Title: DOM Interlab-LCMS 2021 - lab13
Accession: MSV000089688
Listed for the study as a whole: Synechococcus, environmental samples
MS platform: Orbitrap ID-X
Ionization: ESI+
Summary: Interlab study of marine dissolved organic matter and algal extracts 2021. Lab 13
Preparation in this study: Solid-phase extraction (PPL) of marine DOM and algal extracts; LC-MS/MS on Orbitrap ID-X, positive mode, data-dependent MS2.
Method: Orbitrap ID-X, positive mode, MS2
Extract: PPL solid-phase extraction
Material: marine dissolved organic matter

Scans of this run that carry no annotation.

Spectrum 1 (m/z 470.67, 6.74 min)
intense:
470.68
moderate:
329.46 357.49 371.52 375.52 389.54 396.57 403.54 407.57 417.57 421.57 435.56 435.60 435.63 436.60 453.59 453.62
faint:
453.66 470.71

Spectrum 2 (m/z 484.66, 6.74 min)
intense:
371.52 389.51 389.55 403.54 403.57 417.53 417.57 421.57 431.56 431.60 435.56 435.60 449.59 449.63 467.62 467.65 484.71
moderate:
385.55 449.66 468.66 484.66

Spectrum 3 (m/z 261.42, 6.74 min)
intense:
204.30
moderate:
160.23 161.26 173.54 186.28 232.33
faint:
69.14 122.18 177.27 177.29 205.29 218.33 219.32 223.32 246.36

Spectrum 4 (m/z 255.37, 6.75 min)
intense:
95.14 121.18 147.23 149.21 165.22 165.25 193.24 207.31 225.30
moderate:
123.17 123.20 137.20 147.19 151.19 151.22 161.26 169.22 179.28 181.27 183.25 197.28 211.27

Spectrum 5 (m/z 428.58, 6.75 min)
intense:
127.16 199.24 217.27 345.31 393.54 411.57
moderate:
83.13 263.31 273.38 315.44 333.46 343.46 347.49 361.49 363.34 365.52 375.52 379.51 393.51 411.39 411.54 428.58

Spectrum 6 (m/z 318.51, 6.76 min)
intense:
101.16 114.20 318.56
moderate:
59.11 96.18 173.54 196.33 200.33 205.29 251.34 283.40 287.42 300.48 318.49 318.50 318.52

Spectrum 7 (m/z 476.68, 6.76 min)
intense:
409.56 423.58 441.58 441.61 476.67 476.70 476.74 476.77
moderate:
303.42 363.47 363.50 373.50 381.53 391.53 395.53 405.56 409.52 427.58 445.60 459.63 459.66

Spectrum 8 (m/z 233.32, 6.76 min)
intense:
147.20 233.32
moderate:
87.13 145.24 161.23 173.27 233.35 233.36 233.44
faint:
108.07 121.18 147.19 159.27 173.23 173.55 187.30 191.30 201.25 201.26 216.05

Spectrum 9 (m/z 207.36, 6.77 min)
intense:
57.13 89.15
moderate:
55.11 83.17 101.20 133.22 149.21 151.25
faint:
73.14 85.04 107.18 130.22 145.27 207.36

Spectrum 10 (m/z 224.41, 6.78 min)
intense:
57.13 89.15 151.25 207.36
moderate:
55.11 83.17 101.20 133.22 145.27 224.35
faint:
73.14 79.13 93.16 114.08 121.19 142.10 165.22 173.54

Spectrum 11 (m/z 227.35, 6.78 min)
intense:
149.24 163.27 191.30 209.32
moderate:
79.13 93.16 99.14 107.19 109.17 121.22 145.25 167.27 173.27 181.30 185.25 227.35
faint:
55.07 81.11 135.18

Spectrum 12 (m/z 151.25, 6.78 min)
intense:
67.12 89.15 95.18 123.20
moderate:
55.11 81.15 93.16 105.17 141.23 151.22
faint:
79.13 87.09 95.14 98.61 107.18 110.13 151.25 151.26

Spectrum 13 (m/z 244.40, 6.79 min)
intense:
152.29 170.32 191.30 209.32 227.35
moderate:
107.19 121.22 145.25 149.24 163.27 181.30 212.39 216.32 244.41 244.45
faint:
173.27

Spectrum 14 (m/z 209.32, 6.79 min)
intense:
85.04 145.24 149.24 163.27 191.30 209.32 209.41
moderate:
55.07 57.13 86.05 89.15 91.14 93.16 103.07 105.17 107.19 109.17 121.18 121.22 131.22
faint:
69.10 135.18

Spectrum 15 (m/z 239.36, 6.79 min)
intense:
95.14 105.17 107.16 121.18 123.20 133.23 149.21 161.26 165.25 179.28 181.27 189.28 207.31 221.34 239.33 239.36
moderate:
55.07 169.22 211.27

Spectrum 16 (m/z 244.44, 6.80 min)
intense:
152.29 170.32 191.30 209.32 227.35
moderate:
109.17 121.22 145.25 149.24 163.27 169.25 181.30 212.39 216.32 244.41 244.45

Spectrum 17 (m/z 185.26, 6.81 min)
intense:
97.16 111.15 125.18 153.21
moderate:
55.07 79.13 83.13 143.21
faint:
67.12 85.04 107.19 149.24 157.24 167.27

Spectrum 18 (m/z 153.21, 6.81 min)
intense:
55.07 97.16 125.18
moderate:
79.13 83.13 95.14 125.22 143.21 153.21 153.24
faint:
55.11 69.14 81.15 93.16 107.19 111.15 135.21

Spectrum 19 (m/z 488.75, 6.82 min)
intense:
117.17
moderate:
118.17 161.24 435.60 453.59 453.62 488.75
faint:
89.15 375.52 393.54 407.54 407.57 421.53 421.57 439.56 439.59 454.63

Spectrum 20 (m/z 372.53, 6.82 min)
intense:
277.38 309.44 323.43 337.46 355.49 372.59 372.62
moderate:
217.30 231.33 259.35 263.35 291.41 295.41 305.40 319.43 337.50

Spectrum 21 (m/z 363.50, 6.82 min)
intense:
331.46 363.55 363.59
moderate:
197.29 243.38 257.35 285.43 317.45 332.44 345.48 346.47 346.51 347.49 363.47 363.50 363.52

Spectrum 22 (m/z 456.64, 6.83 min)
intense:
343.46 361.49 375.52 389.51 393.54 403.54 403.57 407.54 421.57 421.60 439.60 439.63 456.64
moderate:
315.44 379.51 389.54 456.67 456.68

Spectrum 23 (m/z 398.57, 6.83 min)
intense:
285.39 303.42 317.45 321.45 331.45 335.48 345.48 349.47 363.50 363.54 381.50 381.53 398.58
moderate:
257.37 275.40 366.48 398.66

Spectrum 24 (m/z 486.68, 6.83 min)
intense:
117.17
moderate:
161.24 393.54 403.54 407.57 421.53 421.57 435.60 439.56 453.59 453.63
faint:
347.46 357.49 435.63 439.59 453.66 454.63

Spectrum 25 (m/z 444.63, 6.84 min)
intense:
331.45 349.47 363.50 377.50 391.53 395.53 409.55 409.59 427.58
moderate:
303.42 317.42 345.48 359.47 367.50 381.53 391.56 444.68 444.71 444.75

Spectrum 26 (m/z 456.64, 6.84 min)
intense:
345.48 363.50 373.50 377.53 391.53 405.56 409.55 423.55 423.58 441.61
moderate:
331.45 359.51 363.47 377.50 423.62 424.59

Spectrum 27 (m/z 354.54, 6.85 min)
intense:
294.46 354.54
moderate:
80.13 88.13 95.18 140.21 166.25 175.29 202.32 203.31 205.33 230.35 234.38 262.40 295.47 322.48

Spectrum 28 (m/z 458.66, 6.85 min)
intense:
347.46 347.49 365.49 375.48 375.52 379.51 389.55 393.51 393.54 397.54 407.54 407.57 411.54 425.57 425.60 443.59

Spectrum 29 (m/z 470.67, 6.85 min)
intense:
359.50 377.50 377.53 391.53 391.56 405.52 405.56 409.56 419.55 419.59 423.55 423.58 437.58 437.61 455.61 455.64

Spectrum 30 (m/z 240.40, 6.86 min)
intense:
123.20 163.27 165.25 181.30 205.33 223.35
moderate:
85.11 95.18 109.21 119.20 121.18 121.22 137.23 177.30 181.27 240.40 240.41
faint:
69.10

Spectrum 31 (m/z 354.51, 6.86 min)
intense:
294.46 354.54
moderate:
80.13 88.13 95.18 140.21 166.25 175.29 202.32 203.31 205.33 230.35 234.38 262.40 295.47 322.48

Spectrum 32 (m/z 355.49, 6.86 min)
intense:
295.47 355.55
moderate:
80.13 88.13 95.18 96.18 203.33 204.31 231.35 235.38 263.41 294.46 323.49
faint:
175.29 176.29 296.47

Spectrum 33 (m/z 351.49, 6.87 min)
intense:
88.13 95.18 294.46
moderate:
80.13 140.21 157.26 161.26 166.25 175.29 202.32 203.31 205.33 230.35 234.38 262.40 322.48

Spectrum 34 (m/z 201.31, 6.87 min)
intense:
95.18 123.20 151.23
moderate:
81.15 105.17 109.17 133.20 141.23 155.26 169.25 183.28 201.35
faint:
55.07 67.12 79.13 107.19 201.29

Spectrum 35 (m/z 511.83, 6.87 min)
intense:
89.15 399.54 431.60 459.62 463.62 477.61 477.65 477.69 495.64 495.68
moderate:
133.22 413.57 417.53 445.55 445.59 449.59 449.63 459.66 463.58 494.70 511.69 511.74

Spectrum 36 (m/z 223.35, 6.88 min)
intense:
123.20 163.27 180.30 223.40
moderate:
69.10 85.11 95.14 95.18 114.08 119.20 121.22 132.10 137.23 145.25 147.23 160.13 165.25 173.54 181.30 205.33 223.35
faint:
155.14

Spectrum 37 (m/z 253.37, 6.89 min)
intense:
221.31
moderate:
119.20 133.21 147.23 165.25 175.25 175.29 179.26 193.28 193.29 193.31 207.31 235.37 253.36 253.37 253.39
faint:
193.24 239.26

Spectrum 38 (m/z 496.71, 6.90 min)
intense:
173.54 401.56 415.59 429.58 443.61 447.57 461.64 462.60 479.67 480.67 496.71
moderate:
478.75

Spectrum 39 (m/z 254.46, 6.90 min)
intense:
69.14 101.16 118.20 186.33 198.28 254.46
moderate:
135.21 163.24 177.27 181.27 195.29 223.32 236.36 237.35 254.39 254.44
faint:
69.10 146.85

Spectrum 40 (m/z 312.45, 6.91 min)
intense:
175.25 177.23 193.28 207.31 217.30 220.31 235.33 249.36 252.37 263.35 277.38 277.42 280.40 295.41 295.45 312.45 312.51

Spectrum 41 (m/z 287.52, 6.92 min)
intense:
184.35
moderate:
57.13 127.24 128.21 235.37 271.39 287.53
faint:
69.10 109.17 109.21 113.17 185.36 193.28 196.36 253.36 253.39 287.46

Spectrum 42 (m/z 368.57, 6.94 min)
intense:
308.49 368.57
moderate:
94.16 95.18 102.16 216.35 231.33 273.38 287.41 291.41 305.44 309.50 333.46 333.50 351.49 368.54

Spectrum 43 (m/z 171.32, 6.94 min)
intense:
55.11 72.12 89.16 171.32
moderate:
83.17 126.22
faint:
56.11 79.13 84.17 97.20 98.20 107.19 108.20 125.24 136.22 171.29

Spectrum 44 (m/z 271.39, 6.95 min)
intense:
157.21
moderate:
73.14 115.19 139.18 179.25
faint:
69.07 83.13 105.17 109.17 123.20 142.23 147.23 151.23 165.25 193.28 211.31 221.30 239.33

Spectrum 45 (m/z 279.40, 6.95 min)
intense:
279.37
moderate:
59.11 87.13 105.17 145.25 149.17 159.24 173.27 191.30 201.25 201.29 205.36 219.27 219.32 233.35 248.34 261.37 279.40 279.47
faint:
215.27 220.28 247.30

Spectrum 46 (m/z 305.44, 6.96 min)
intense:
150.24 190.27 258.37 275.38
moderate:
59.11 105.17 115.19 144.21 187.30 188.29 230.35 247.39 257.35 262.40 276.40 289.43

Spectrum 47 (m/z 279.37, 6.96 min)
intense:
219.27 279.37
moderate:
59.11 87.13 105.17 159.24 173.27 191.30 201.29 205.29 205.36 219.32 219.33 233.35 247.34 279.40 279.47
faint:
149.17 201.25 201.25

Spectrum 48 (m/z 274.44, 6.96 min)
intense:
101.16 114.20 179.28 193.31 210.32 221.34 239.36 242.38 274.45
moderate:
101.12 121.22 175.29 193.24 203.31 207.31 225.30 257.39 274.49

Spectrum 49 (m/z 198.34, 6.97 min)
intense:
152.29 180.32 198.35
moderate:
55.11 69.14 109.21 110.21 116.08 124.20 138.23
faint:
57.02 67.12 81.15 83.17 116.12 137.22 137.23 146.84 146.85 157.21 170.32 198.32

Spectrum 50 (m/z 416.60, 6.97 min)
intense:
155.22 245.34
moderate:
81.15 111.15 137.20 149.21 167.24 195.26 213.29 227.32 246.35 363.50 367.50 381.53 399.56 416.60 416.66
faint:
127.17 135.18 177.23 416.69 416.73

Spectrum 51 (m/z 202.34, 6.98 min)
intense:
55.11 83.17 97.20 98.20 107.19 125.22 126.22 171.29
moderate:
55.07 56.11 69.10 79.13 84.17 108.20 135.21 136.22 153.24 154.25

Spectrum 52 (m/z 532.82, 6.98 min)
intense:
117.17
moderate:
118.17 161.24 419.55 437.58 447.57 465.60 465.64 479.63 479.67 497.66 532.75 532.82
faint:
89.15 419.58 426.69 433.58 451.61 483.63 497.69 515.71 532.78

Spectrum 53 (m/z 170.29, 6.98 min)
intense:
55.11 79.13 83.17 97.20 107.19 124.24 125.22 170.29
moderate:
55.07 57.13 67.12 69.10 81.15 93.16 100.21 135.21 142.26 153.24

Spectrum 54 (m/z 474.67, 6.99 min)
intense:
301.41 347.46 361.49 375.51 379.51 389.51 393.54 407.54 411.57 421.57 421.60 425.57 439.60 439.63 440.60 457.62 474.72 474.76
moderate:
407.50 457.66 474.69

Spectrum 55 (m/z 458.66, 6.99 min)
intense:
345.48 363.50 377.53 391.53 405.56 409.56 423.58 441.61
moderate:
317.45 331.45 373.50 395.56 405.59 423.55 423.62 441.58 458.66 458.71 458.74

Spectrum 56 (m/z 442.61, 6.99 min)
intense:
329.46 347.46 347.49 361.49 361.52 375.48 375.52 379.51 389.55 393.51 393.54 407.54 407.57 425.57 425.60 442.61

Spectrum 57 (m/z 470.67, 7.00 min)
intense:
357.49 375.52 389.55 403.54 407.57 417.57 417.60 421.57 435.60 435.63 453.63 470.67
moderate:
329.46 385.51 393.54 435.56 453.59 453.66 470.72 470.75

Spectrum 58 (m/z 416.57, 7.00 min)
intense:
155.22 245.34
moderate:
111.15 137.20 167.24 177.23 195.26 213.29 227.32 303.42 321.45 349.47 363.50 367.50 381.50 381.53 399.56 416.66 416.69 416.73
faint:
135.18

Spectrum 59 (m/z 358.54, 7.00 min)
intense:
86.18 102.16 153.21 167.24 185.35 249.36 263.35 281.38 291.41 309.40 309.44 323.43 323.47 341.46 358.59 358.63

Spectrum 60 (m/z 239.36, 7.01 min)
intense:
109.17 111.15 119.20 121.22 123.20 133.23 137.20 161.26 175.29 179.25 179.28 193.31 203.31 207.31 221.34 239.36
moderate:
55.07 85.11

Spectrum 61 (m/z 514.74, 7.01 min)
intense:
173.54 401.52 401.56 419.55 433.58 433.62 447.57 447.61 451.61 461.60 461.64 465.60 465.64 479.63 479.67 480.63 480.67 497.66 497.69 514.81
moderate:
429.58 461.67

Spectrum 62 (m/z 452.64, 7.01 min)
intense:
173.54 339.46 357.49 371.52 375.52 385.51 389.55 399.54 403.54 417.57 417.60 420.58 434.61 435.60 435.63 452.64 452.68 452.71

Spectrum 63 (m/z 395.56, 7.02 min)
intense:
215.32 257.37 271.40 315.44 333.46 336.48 343.49 361.49 361.52 364.50 377.53 378.53 379.51 379.55 395.52 395.56
